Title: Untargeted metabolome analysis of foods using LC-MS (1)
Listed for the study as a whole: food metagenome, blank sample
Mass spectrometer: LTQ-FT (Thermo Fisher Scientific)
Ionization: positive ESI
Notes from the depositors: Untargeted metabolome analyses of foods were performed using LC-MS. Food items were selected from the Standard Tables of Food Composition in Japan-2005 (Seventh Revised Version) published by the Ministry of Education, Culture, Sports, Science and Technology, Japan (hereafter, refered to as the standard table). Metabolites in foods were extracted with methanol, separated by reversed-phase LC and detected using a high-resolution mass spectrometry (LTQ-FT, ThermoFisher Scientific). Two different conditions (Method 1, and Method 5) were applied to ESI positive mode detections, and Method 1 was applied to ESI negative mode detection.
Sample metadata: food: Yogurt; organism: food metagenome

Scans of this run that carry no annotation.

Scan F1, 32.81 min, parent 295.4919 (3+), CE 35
MZ=220.654; rel_int=5 / MZ=263.217; rel_int=10 / MZ=274.594; rel_int=50 / MZ=280.236; rel_int=9
MZ=283.836; rel_int=10 / MZ=289.568; rel_int=33 / MZ=302.967; rel_int=25 / MZ=360.494; rel_int=9
MZ=369.473; rel_int=6 / MZ=434.475; rel_int=100

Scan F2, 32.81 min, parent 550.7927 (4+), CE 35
MZ=530.046; rel_int=22 / MZ=537.512; rel_int=33 / MZ=541.973; rel_int=18 / MZ=672.260; rel_int=19
MZ=678.382; rel_int=33 / MZ=684.254; rel_int=63 / MZ=690.218; rel_int=100 / MZ=1873.635; rel_int=29
MZ=1992.392; rel_int=21 / MZ=1995.955; rel_int=20

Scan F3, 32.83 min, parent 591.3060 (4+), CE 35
MZ=551.084; rel_int=15 / MZ=672.351; rel_int=26 / MZ=680.249; rel_int=16 / MZ=722.354; rel_int=23
MZ=728.312; rel_int=46 / MZ=732.489; rel_int=15 / MZ=734.402; rel_int=40 / MZ=738.370; rel_int=72
MZ=744.407; rel_int=100 / MZ=1983.027; rel_int=16

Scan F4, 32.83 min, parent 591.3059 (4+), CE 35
MZ=672.273; rel_int=29 / MZ=706.466; rel_int=15 / MZ=716.295; rel_int=15 / MZ=722.487; rel_int=14
MZ=728.336; rel_int=25 / MZ=732.314; rel_int=19 / MZ=734.321; rel_int=33 / MZ=738.302; rel_int=62
MZ=744.291; rel_int=100 / MZ=1986.686; rel_int=21

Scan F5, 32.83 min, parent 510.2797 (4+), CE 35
MZ=501.847; rel_int=4 / MZ=598.685; rel_int=6 / MZ=599.400; rel_int=4 / MZ=630.368; rel_int=9
MZ=631.051; rel_int=5 / MZ=635.951; rel_int=5 / MZ=636.586; rel_int=100 / MZ=796.554; rel_int=4
MZ=797.189; rel_int=2 / MZ=1982.582; rel_int=3

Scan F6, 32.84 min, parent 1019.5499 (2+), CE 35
MZ=796.308; rel_int=40 / MZ=798.267; rel_int=43 / MZ=853.775; rel_int=100 / MZ=862.226; rel_int=50
MZ=953.670; rel_int=62 / MZ=1002.395; rel_int=48 / MZ=1594.892; rel_int=43 / MZ=1595.829; rel_int=35
MZ=1976.899; rel_int=31 / MZ=1983.491; rel_int=30

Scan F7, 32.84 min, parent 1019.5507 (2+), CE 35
MZ=796.112; rel_int=29 / MZ=798.065; rel_int=23 / MZ=853.592; rel_int=100 / MZ=862.122; rel_int=38
MZ=953.741; rel_int=92 / MZ=1002.777; rel_int=21 / MZ=1594.880; rel_int=77 / MZ=1965.058; rel_int=24
MZ=1971.227; rel_int=28 / MZ=1987.112; rel_int=22

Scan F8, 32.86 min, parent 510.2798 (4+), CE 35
MZ=501.895; rel_int=3 / MZ=599.018; rel_int=7 / MZ=627.226; rel_int=3 / MZ=630.545; rel_int=11
MZ=631.278; rel_int=3 / MZ=636.598; rel_int=100 / MZ=796.417; rel_int=6 / MZ=1956.904; rel_int=3
MZ=1962.918; rel_int=3 / MZ=1991.696; rel_int=3

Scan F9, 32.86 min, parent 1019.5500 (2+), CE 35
MZ=796.244; rel_int=21 / MZ=853.681; rel_int=100 / MZ=862.048; rel_int=20 / MZ=862.701; rel_int=21
MZ=953.779; rel_int=85 / MZ=1002.073; rel_int=16 / MZ=1002.754; rel_int=22 / MZ=1594.914; rel_int=45
MZ=1595.861; rel_int=33 / MZ=1967.270; rel_int=32

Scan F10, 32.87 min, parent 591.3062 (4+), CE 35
MZ=551.000; rel_int=18 / MZ=672.432; rel_int=22 / MZ=690.280; rel_int=12 / MZ=706.460; rel_int=12
MZ=722.383; rel_int=14 / MZ=728.354; rel_int=26 / MZ=732.372; rel_int=15 / MZ=734.287; rel_int=24
MZ=738.286; rel_int=61 / MZ=744.301; rel_int=100

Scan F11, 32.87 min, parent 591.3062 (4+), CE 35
MZ=672.430; rel_int=18 / MZ=690.398; rel_int=13 / MZ=706.451; rel_int=13 / MZ=722.050; rel_int=12
MZ=728.406; rel_int=37 / MZ=732.433; rel_int=16 / MZ=734.533; rel_int=32 / MZ=738.429; rel_int=59
MZ=744.521; rel_int=100 / MZ=1996.434; rel_int=14

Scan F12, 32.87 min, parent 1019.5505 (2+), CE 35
MZ=796.013; rel_int=26 / MZ=798.135; rel_int=27 / MZ=853.505; rel_int=100 / MZ=862.112; rel_int=49
MZ=953.638; rel_int=73 / MZ=1002.278; rel_int=57 / MZ=1594.889; rel_int=71 / MZ=1947.526; rel_int=15
MZ=1979.579; rel_int=45 / MZ=1982.687; rel_int=22

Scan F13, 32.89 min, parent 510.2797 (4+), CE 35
MZ=501.938; rel_int=4 / MZ=598.894; rel_int=9 / MZ=630.716; rel_int=16 / MZ=636.081; rel_int=7
MZ=636.734; rel_int=100 / MZ=796.415; rel_int=5 / MZ=797.188; rel_int=3

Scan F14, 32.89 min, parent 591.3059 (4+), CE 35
MZ=537.591; rel_int=18 / MZ=551.123; rel_int=12 / MZ=672.470; rel_int=18 / MZ=690.442; rel_int=12
MZ=722.405; rel_int=20 / MZ=728.450; rel_int=41 / MZ=732.464; rel_int=20 / MZ=734.385; rel_int=32
MZ=738.443; rel_int=62 / MZ=744.406; rel_int=100

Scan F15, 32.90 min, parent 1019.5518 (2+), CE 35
MZ=796.350; rel_int=32 / MZ=798.230; rel_int=28 / MZ=853.747; rel_int=100 / MZ=862.042; rel_int=29
MZ=862.670; rel_int=25 / MZ=953.826; rel_int=89 / MZ=1002.606; rel_int=30 / MZ=1594.887; rel_int=49
MZ=1595.924; rel_int=27 / MZ=1985.461; rel_int=37

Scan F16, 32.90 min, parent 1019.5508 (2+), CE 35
MZ=796.061; rel_int=28 / MZ=798.088; rel_int=21 / MZ=853.612; rel_int=100 / MZ=862.091; rel_int=44
MZ=953.701; rel_int=88 / MZ=1002.072; rel_int=27 / MZ=1002.821; rel_int=25 / MZ=1594.915; rel_int=68
MZ=1936.490; rel_int=21 / MZ=1981.036; rel_int=38

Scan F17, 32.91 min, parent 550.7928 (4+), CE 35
MZ=530.209; rel_int=22 / MZ=537.570; rel_int=27 / MZ=542.170; rel_int=26 / MZ=652.547; rel_int=9
MZ=672.391; rel_int=12 / MZ=678.456; rel_int=19 / MZ=684.148; rel_int=29 / MZ=684.758; rel_int=36
MZ=690.461; rel_int=100 / MZ=1979.031; rel_int=16

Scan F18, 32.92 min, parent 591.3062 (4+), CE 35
MZ=530.014; rel_int=16 / MZ=537.578; rel_int=16 / MZ=672.420; rel_int=21 / MZ=722.491; rel_int=15
MZ=728.320; rel_int=32 / MZ=732.387; rel_int=21 / MZ=734.292; rel_int=30 / MZ=738.290; rel_int=52
MZ=738.912; rel_int=14 / MZ=744.439; rel_int=100

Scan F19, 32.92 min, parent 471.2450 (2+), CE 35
MZ=248.178; rel_int=8 / MZ=251.210; rel_int=7 / MZ=453.914; rel_int=17 / MZ=462.440; rel_int=100
MZ=566.412; rel_int=4 / MZ=673.418; rel_int=6 / MZ=691.406; rel_int=13 / MZ=694.433; rel_int=25
MZ=795.464; rel_int=23 / MZ=796.520; rel_int=6

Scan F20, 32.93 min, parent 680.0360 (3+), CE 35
MZ=630.670; rel_int=48 / MZ=636.758; rel_int=100 / MZ=796.465; rel_int=57 / MZ=797.265; rel_int=27
MZ=798.440; rel_int=72 / MZ=799.110; rel_int=33 / MZ=862.630; rel_int=53 / MZ=897.528; rel_int=40
MZ=954.081; rel_int=94 / MZ=954.918; rel_int=71

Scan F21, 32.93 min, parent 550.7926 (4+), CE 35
MZ=530.260; rel_int=13 / MZ=537.630; rel_int=31 / MZ=542.169; rel_int=28 / MZ=646.773; rel_int=7
MZ=672.402; rel_int=18 / MZ=678.155; rel_int=9 / MZ=678.940; rel_int=14 / MZ=684.498; rel_int=57
MZ=690.469; rel_int=100 / MZ=1978.063; rel_int=12

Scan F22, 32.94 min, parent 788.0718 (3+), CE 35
MZ=706.368; rel_int=61 / MZ=710.488; rel_int=9 / MZ=716.386; rel_int=100 / MZ=770.598; rel_int=9
MZ=776.361; rel_int=38 / MZ=1944.759; rel_int=5 / MZ=1956.404; rel_int=8 / MZ=1966.536; rel_int=11
MZ=1972.409; rel_int=15 / MZ=1979.857; rel_int=6

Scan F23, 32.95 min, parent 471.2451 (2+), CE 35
MZ=248.148; rel_int=9 / MZ=251.221; rel_int=8 / MZ=453.984; rel_int=17 / MZ=462.477; rel_int=100
MZ=673.422; rel_int=6 / MZ=691.439; rel_int=10 / MZ=694.380; rel_int=28 / MZ=695.419; rel_int=5
MZ=795.467; rel_int=20 / MZ=796.555; rel_int=4

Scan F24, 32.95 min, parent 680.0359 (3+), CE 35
MZ=630.898; rel_int=26 / MZ=636.754; rel_int=65 / MZ=796.510; rel_int=45 / MZ=798.435; rel_int=56
MZ=799.210; rel_int=28 / MZ=853.842; rel_int=20 / MZ=862.489; rel_int=20 / MZ=897.574; rel_int=26
MZ=954.329; rel_int=100 / MZ=955.396; rel_int=19

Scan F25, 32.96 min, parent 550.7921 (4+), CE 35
MZ=530.113; rel_int=19 / MZ=537.542; rel_int=36 / MZ=542.138; rel_int=32 / MZ=652.750; rel_int=13
MZ=672.409; rel_int=20 / MZ=678.430; rel_int=25 / MZ=684.376; rel_int=74 / MZ=690.385; rel_int=100
MZ=1966.042; rel_int=12 / MZ=1995.527; rel_int=16

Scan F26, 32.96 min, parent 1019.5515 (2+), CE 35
MZ=796.272; rel_int=31 / MZ=798.272; rel_int=27 / MZ=853.480; rel_int=49 / MZ=854.197; rel_int=76
MZ=862.357; rel_int=48 / MZ=953.892; rel_int=100 / MZ=954.697; rel_int=22 / MZ=1002.834; rel_int=36
MZ=1594.883; rel_int=41 / MZ=1595.908; rel_int=37

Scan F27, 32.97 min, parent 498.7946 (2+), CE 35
MZ=247.084; rel_int=7 / MZ=360.263; rel_int=13 / MZ=481.556; rel_int=26 / MZ=490.009; rel_int=100
MZ=620.458; rel_int=21 / MZ=637.452; rel_int=11 / MZ=732.717; rel_int=5 / MZ=733.549; rel_int=12
MZ=740.443; rel_int=12 / MZ=750.516; rel_int=10

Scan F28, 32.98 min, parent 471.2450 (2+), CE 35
MZ=248.200; rel_int=7 / MZ=251.223; rel_int=8 / MZ=453.900; rel_int=15 / MZ=462.467; rel_int=100
MZ=673.496; rel_int=5 / MZ=691.469; rel_int=13 / MZ=694.442; rel_int=27 / MZ=695.451; rel_int=5
MZ=795.458; rel_int=22 / MZ=796.493; rel_int=6

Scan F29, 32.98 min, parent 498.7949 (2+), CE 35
MZ=360.203; rel_int=13 / MZ=481.612; rel_int=24 / MZ=490.021; rel_int=100 / MZ=619.801; rel_int=7
MZ=620.538; rel_int=18 / MZ=637.442; rel_int=8 / MZ=733.511; rel_int=12 / MZ=734.581; rel_int=5
MZ=740.433; rel_int=11 / MZ=750.497; rel_int=8

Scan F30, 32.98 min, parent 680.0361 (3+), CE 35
MZ=630.723; rel_int=49 / MZ=636.402; rel_int=59 / MZ=637.020; rel_int=41 / MZ=796.442; rel_int=60
MZ=798.449; rel_int=82 / MZ=799.206; rel_int=45 / MZ=862.509; rel_int=36 / MZ=897.727; rel_int=66
MZ=954.123; rel_int=100 / MZ=954.810; rel_int=83

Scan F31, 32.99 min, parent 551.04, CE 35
MZ=508.251; rel_int=4 / MZ=509.246; rel_int=8 / MZ=530.057; rel_int=52 / MZ=531.096; rel_int=4
MZ=533.021; rel_int=7 / MZ=535.495; rel_int=4 / MZ=537.635; rel_int=100 / MZ=538.725; rel_int=8
MZ=541.037; rel_int=6 / MZ=542.069; rel_int=70

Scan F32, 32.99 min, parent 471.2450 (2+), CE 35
MZ=248.116; rel_int=8 / MZ=251.128; rel_int=7 / MZ=453.725; rel_int=7 / MZ=462.550; rel_int=100
MZ=673.381; rel_int=7 / MZ=691.416; rel_int=9 / MZ=694.398; rel_int=25 / MZ=695.435; rel_int=7
MZ=795.456; rel_int=17 / MZ=796.456; rel_int=8

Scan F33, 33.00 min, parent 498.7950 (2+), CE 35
MZ=247.127; rel_int=6 / MZ=360.200; rel_int=15 / MZ=481.550; rel_int=26 / MZ=490.026; rel_int=100
MZ=619.748; rel_int=7 / MZ=620.488; rel_int=19 / MZ=637.411; rel_int=7 / MZ=733.484; rel_int=13
MZ=740.418; rel_int=13 / MZ=750.591; rel_int=12

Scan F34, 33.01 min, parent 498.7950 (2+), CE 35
MZ=247.168; rel_int=5 / MZ=360.209; rel_int=14 / MZ=481.704; rel_int=17 / MZ=490.122; rel_int=100
MZ=619.928; rel_int=6 / MZ=620.537; rel_int=15 / MZ=637.436; rel_int=6 / MZ=733.621; rel_int=13
MZ=740.487; rel_int=11 / MZ=750.575; rel_int=10

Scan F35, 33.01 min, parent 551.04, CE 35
MZ=444.444; rel_int=5 / MZ=508.932; rel_int=6 / MZ=513.426; rel_int=7 / MZ=514.076; rel_int=5
MZ=523.806; rel_int=6 / MZ=530.069; rel_int=48 / MZ=533.268; rel_int=5 / MZ=537.635; rel_int=100
MZ=542.049; rel_int=88 / MZ=542.907; rel_int=7

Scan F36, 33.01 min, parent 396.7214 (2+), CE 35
MZ=288.352; rel_int=12 / MZ=317.746; rel_int=38 / MZ=378.998; rel_int=30 / MZ=387.803; rel_int=100
MZ=435.453; rel_int=38 / MZ=530.388; rel_int=17 / MZ=563.450; rel_int=33 / MZ=618.300; rel_int=16
MZ=634.498; rel_int=68 / MZ=644.318; rel_int=12

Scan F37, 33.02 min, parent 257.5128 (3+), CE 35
MZ=208.749; rel_int=11 / MZ=251.588; rel_int=100 / MZ=377.444; rel_int=34

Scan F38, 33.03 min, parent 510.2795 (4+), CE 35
MZ=501.754; rel_int=4 / MZ=532.642; rel_int=3 / MZ=598.667; rel_int=8 / MZ=626.979; rel_int=3
MZ=630.478; rel_int=15 / MZ=636.372; rel_int=100 / MZ=637.523; rel_int=4 / MZ=796.277; rel_int=8
MZ=1992.978; rel_int=7

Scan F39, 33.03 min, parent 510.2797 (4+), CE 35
MZ=501.739; rel_int=3 / MZ=598.565; rel_int=10 / MZ=626.867; rel_int=4 / MZ=630.446; rel_int=19
MZ=636.259; rel_int=100 / MZ=637.157; rel_int=6 / MZ=674.770; rel_int=3 / MZ=796.292; rel_int=12
MZ=852.806; rel_int=2 / MZ=1973.913; rel_int=5

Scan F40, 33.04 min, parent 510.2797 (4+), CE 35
MZ=502.114; rel_int=2 / MZ=598.623; rel_int=6 / MZ=630.506; rel_int=14 / MZ=636.496; rel_int=100
MZ=796.304; rel_int=7 / MZ=1986.935; rel_int=2 / MZ=1992.781; rel_int=3 / MZ=1999.258; rel_int=3

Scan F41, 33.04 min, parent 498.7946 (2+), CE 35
MZ=247.121; rel_int=7 / MZ=360.204; rel_int=13 / MZ=481.334; rel_int=8 / MZ=481.984; rel_int=9
MZ=490.043; rel_int=100 / MZ=491.030; rel_int=9 / MZ=620.492; rel_int=15 / MZ=733.516; rel_int=12
MZ=740.410; rel_int=11 / MZ=750.565; rel_int=9

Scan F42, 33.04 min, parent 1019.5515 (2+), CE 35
MZ=853.869; rel_int=100 / MZ=854.682; rel_int=33 / MZ=862.392; rel_int=42 / MZ=953.932; rel_int=68
MZ=954.735; rel_int=29 / MZ=1002.506; rel_int=29 / MZ=1003.220; rel_int=31 / MZ=1595.095; rel_int=32
MZ=1595.943; rel_int=45 / MZ=1596.919; rel_int=23

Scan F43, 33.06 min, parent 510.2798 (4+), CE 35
MZ=501.649; rel_int=3 / MZ=532.654; rel_int=3 / MZ=598.707; rel_int=9 / MZ=627.167; rel_int=3
MZ=630.418; rel_int=14 / MZ=636.395; rel_int=100 / MZ=637.420; rel_int=2 / MZ=674.616; rel_int=2
MZ=796.311; rel_int=8 / MZ=1933.876; rel_int=4

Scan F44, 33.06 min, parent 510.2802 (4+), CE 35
MZ=501.805; rel_int=2 / MZ=598.561; rel_int=9 / MZ=626.920; rel_int=3 / MZ=630.349; rel_int=16
MZ=636.302; rel_int=100 / MZ=637.145; rel_int=3 / MZ=796.062; rel_int=7 / MZ=796.676; rel_int=5
MZ=852.785; rel_int=3 / MZ=1950.673; rel_int=4

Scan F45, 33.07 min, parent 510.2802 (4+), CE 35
MZ=501.889; rel_int=3 / MZ=532.519; rel_int=2 / MZ=598.558; rel_int=3 / MZ=599.266; rel_int=2
MZ=626.951; rel_int=4 / MZ=630.412; rel_int=14 / MZ=636.458; rel_int=100 / MZ=796.006; rel_int=4
MZ=796.714; rel_int=4 / MZ=1985.388; rel_int=2

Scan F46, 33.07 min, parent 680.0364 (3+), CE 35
MZ=630.398; rel_int=32 / MZ=636.396; rel_int=66 / MZ=796.338; rel_int=61 / MZ=798.074; rel_int=36
MZ=798.724; rel_int=37 / MZ=862.256; rel_int=33 / MZ=897.036; rel_int=24 / MZ=897.753; rel_int=27
MZ=953.807; rel_int=100 / MZ=954.725; rel_int=23

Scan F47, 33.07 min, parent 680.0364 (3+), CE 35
MZ=626.931; rel_int=18 / MZ=630.365; rel_int=22 / MZ=636.308; rel_int=47 / MZ=787.255; rel_int=12
MZ=796.248; rel_int=52 / MZ=798.213; rel_int=67 / MZ=853.798; rel_int=20 / MZ=862.373; rel_int=31
MZ=897.271; rel_int=39 / MZ=953.836; rel_int=100

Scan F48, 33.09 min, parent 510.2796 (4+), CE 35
MZ=501.807; rel_int=3 / MZ=598.593; rel_int=8 / MZ=626.993; rel_int=2 / MZ=630.295; rel_int=12
MZ=631.003; rel_int=3 / MZ=636.365; rel_int=100 / MZ=796.291; rel_int=8 / MZ=852.880; rel_int=2
MZ=1988.686; rel_int=3

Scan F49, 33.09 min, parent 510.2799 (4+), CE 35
MZ=501.768; rel_int=3 / MZ=532.631; rel_int=3 / MZ=598.647; rel_int=10 / MZ=626.939; rel_int=3
MZ=630.382; rel_int=19 / MZ=636.303; rel_int=100 / MZ=796.279; rel_int=13

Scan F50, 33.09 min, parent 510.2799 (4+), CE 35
MZ=501.913; rel_int=4 / MZ=532.631; rel_int=2 / MZ=598.754; rel_int=8 / MZ=630.655; rel_int=17
MZ=636.434; rel_int=100 / MZ=638.031; rel_int=2 / MZ=674.715; rel_int=2 / MZ=796.041; rel_int=5
MZ=796.754; rel_int=5 / MZ=1975.099; rel_int=4

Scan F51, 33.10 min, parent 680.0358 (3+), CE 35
MZ=630.434; rel_int=30 / MZ=636.494; rel_int=44 / MZ=796.289; rel_int=61 / MZ=798.310; rel_int=71
MZ=853.756; rel_int=13 / MZ=862.319; rel_int=35 / MZ=897.342; rel_int=38 / MZ=898.120; rel_int=12
MZ=953.858; rel_int=100 / MZ=954.694; rel_int=24

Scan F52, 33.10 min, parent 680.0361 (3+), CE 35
MZ=630.337; rel_int=22 / MZ=636.313; rel_int=55 / MZ=796.054; rel_int=33 / MZ=796.704; rel_int=17
MZ=798.227; rel_int=74 / MZ=853.768; rel_int=21 / MZ=862.265; rel_int=30 / MZ=897.039; rel_int=22
MZ=897.697; rel_int=17 / MZ=953.856; rel_int=100

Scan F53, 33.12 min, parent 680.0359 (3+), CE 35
MZ=627.057; rel_int=22 / MZ=630.268; rel_int=22 / MZ=636.372; rel_int=60 / MZ=796.107; rel_int=39
MZ=796.851; rel_int=33 / MZ=798.283; rel_int=78 / MZ=862.120; rel_int=22 / MZ=897.316; rel_int=49
MZ=953.867; rel_int=100 / MZ=954.671; rel_int=27

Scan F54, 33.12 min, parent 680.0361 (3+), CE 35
MZ=626.856; rel_int=21 / MZ=630.303; rel_int=29 / MZ=636.281; rel_int=48 / MZ=787.239; rel_int=11
MZ=796.300; rel_int=49 / MZ=798.229; rel_int=68 / MZ=853.802; rel_int=20 / MZ=862.356; rel_int=25
MZ=897.312; rel_int=48 / MZ=953.821; rel_int=100

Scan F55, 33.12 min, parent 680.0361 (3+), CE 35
MZ=630.397; rel_int=34 / MZ=636.443; rel_int=81 / MZ=796.348; rel_int=60 / MZ=798.256; rel_int=100
MZ=799.262; rel_int=18 / MZ=853.787; rel_int=26 / MZ=862.745; rel_int=23 / MZ=897.354; rel_int=41
MZ=953.807; rel_int=92 / MZ=954.817; rel_int=44

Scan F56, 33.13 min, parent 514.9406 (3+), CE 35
MZ=357.338; rel_int=4 / MZ=594.029; rel_int=32 / MZ=699.096; rel_int=100

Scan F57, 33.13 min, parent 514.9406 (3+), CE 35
MZ=357.274; rel_int=5 / MZ=492.992; rel_int=3 / MZ=594.131; rel_int=32 / MZ=642.566; rel_int=3
MZ=699.186; rel_int=100 / MZ=700.100; rel_int=5

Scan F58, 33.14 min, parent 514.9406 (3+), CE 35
MZ=357.334; rel_int=6 / MZ=492.923; rel_int=3 / MZ=593.997; rel_int=30 / MZ=642.632; rel_int=2
MZ=690.142; rel_int=2 / MZ=699.101; rel_int=100

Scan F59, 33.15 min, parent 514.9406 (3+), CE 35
MZ=357.228; rel_int=5 / MZ=492.843; rel_int=3 / MZ=594.077; rel_int=34 / MZ=642.641; rel_int=2
MZ=699.192; rel_int=100 / MZ=700.097; rel_int=4

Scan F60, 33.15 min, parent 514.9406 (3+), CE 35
MZ=357.285; rel_int=7 / MZ=466.456; rel_int=2 / MZ=493.061; rel_int=3 / MZ=593.945; rel_int=21
MZ=594.620; rel_int=15 / MZ=642.640; rel_int=2 / MZ=699.226; rel_int=100 / MZ=700.055; rel_int=13
